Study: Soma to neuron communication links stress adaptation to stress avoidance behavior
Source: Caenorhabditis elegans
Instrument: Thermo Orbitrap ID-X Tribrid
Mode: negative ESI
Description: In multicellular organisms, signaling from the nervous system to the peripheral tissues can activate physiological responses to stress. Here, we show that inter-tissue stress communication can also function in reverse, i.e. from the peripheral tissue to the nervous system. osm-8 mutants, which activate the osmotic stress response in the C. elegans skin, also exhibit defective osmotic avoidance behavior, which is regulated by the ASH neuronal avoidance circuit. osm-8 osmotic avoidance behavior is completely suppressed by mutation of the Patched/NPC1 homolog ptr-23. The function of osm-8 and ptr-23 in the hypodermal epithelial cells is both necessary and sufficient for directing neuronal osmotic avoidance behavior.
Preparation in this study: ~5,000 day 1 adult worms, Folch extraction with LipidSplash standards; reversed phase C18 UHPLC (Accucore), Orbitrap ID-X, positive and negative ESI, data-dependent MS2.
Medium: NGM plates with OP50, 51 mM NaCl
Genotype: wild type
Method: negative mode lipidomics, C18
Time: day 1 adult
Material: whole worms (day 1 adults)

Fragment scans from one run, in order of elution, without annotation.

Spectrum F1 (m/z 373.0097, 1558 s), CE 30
[61.9883,100]; [127.0014,59]; [141.0167,54]; [71.9006,27]; [143.9911,26]

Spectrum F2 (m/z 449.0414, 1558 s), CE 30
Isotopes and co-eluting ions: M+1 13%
[203.0325,100]; [121.0293,61]; [141.0168,35]; [59.0138,9]; [284.2676,8]; [119.9468,5]; [61.9883,5]; [366.2704,5]; [389.2543,4]; [407.2798,2]

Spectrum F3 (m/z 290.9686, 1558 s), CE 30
[61.9882,100]; [127.0016,24]; [59.0138,16]; [184.9555,13]

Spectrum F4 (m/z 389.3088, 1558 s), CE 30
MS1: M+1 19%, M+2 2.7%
[59.0139,100]; [143.9913,8]; [61.9883,3]

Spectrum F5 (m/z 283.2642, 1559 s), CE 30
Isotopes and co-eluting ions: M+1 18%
[283.2643,100]; [118.9692,1]; [119.9467,1]

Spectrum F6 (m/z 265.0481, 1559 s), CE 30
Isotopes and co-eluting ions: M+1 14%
[121.0294,100]; [102.7717,9]; [88.3669,9]; [60.4516,9]; [172.8683,9]

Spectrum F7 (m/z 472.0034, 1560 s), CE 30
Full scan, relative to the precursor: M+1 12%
[143.9912,100]; [61.9885,32]; [174.8110,12]; [150.0496,10]; [465.7397,10]; [370.6967,10]

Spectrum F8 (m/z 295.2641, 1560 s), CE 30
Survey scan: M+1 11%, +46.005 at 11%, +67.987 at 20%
[295.2624,100]; [100.9328,16]; [163.2111,14]

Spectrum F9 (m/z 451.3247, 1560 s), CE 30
[121.0293,100]; [206.0077,19]; [146.9668,16]; [143.9921,15]; [61.9882,13]; [76.8940,10]; [139.0421,10]; [137.9430,9]

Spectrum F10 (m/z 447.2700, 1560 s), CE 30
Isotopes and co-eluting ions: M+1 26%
[283.2648,100]; [365.2673,94]; [119.9470,56]; [141.0166,43]; [143.9911,25]; [118.9686,25]; [59.0139,24]; [397.1025,23]

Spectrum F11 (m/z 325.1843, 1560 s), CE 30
[325.1853,100]; [84.9577,29]; [272.2032,26]; [61.9883,26]; [136.0069,26]

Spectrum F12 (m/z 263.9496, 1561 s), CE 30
[59.0294,100]; [109.3740,81]; [57.8432,78]
